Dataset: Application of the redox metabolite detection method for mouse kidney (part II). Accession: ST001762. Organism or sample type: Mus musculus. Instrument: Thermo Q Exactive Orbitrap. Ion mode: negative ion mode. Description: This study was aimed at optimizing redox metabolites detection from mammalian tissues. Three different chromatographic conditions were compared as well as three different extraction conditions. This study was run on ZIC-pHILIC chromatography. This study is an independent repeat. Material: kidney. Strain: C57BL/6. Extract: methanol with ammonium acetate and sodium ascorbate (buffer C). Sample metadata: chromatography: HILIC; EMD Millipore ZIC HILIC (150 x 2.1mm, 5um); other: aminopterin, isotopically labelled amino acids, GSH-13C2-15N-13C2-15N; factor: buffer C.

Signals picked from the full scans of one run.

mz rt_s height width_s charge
199.025 276 1.8e5 33 -
190.018 276 1.2e5 31 -
168.014 276 8.8e4 15 -
337.071 276 8.4e4 13 -
204.913 276 8.1e4 30 -
111.009 278 4.8e5 46 -
181.051 278 3.3e5 27 -
148.007 278 3.0e5 27 -
352.071 278 1.6e5 12 -
249.098 278 1.2e5 25 -
251.078 278 9.8e4 16 -
321.046 278 9.6e4 17 -
102.056 278 8.8e4 31 -
166.054 279 5.4e5 226 -
160.044 279 3.4e5 22 -
208.048 279 1.1e5 30 -
347.043 279 8.5e4 16 -
378.051 279 8.4e4 21 -
172.143 279 7.5e4 24 -
249.150 281 1.7e5 11 -
410.150 282 3.1e5 25 1
145.051 282 4.1e5 30 -
103.999 282 2.5e5 173 -
196.029 282 2.4e5 24 -
180.016 282 1.6e5 22 -
392.077 282 9.4e4 11 -
133.014 282 7.9e4 15 -
538.087 283 1.3e5 11 -
178.018 284 4.7e5 28 -
293.045 284 3.5e5 30 -
410.088 284 2.5e5 14 -
190.072 284 1.3e5 19 -
90.971 284 1.3e5 161 -
321.011 284 1.1e5 18 -
127.077 284 7.5e4 13 -
280.042 284 7.5e4 10 -
448.104 285 6.0e5 19 1
415.089 285 1.8e5 31 -
107.934 285 1.4e5 59 -
200.174 285 1.1e5 139 -
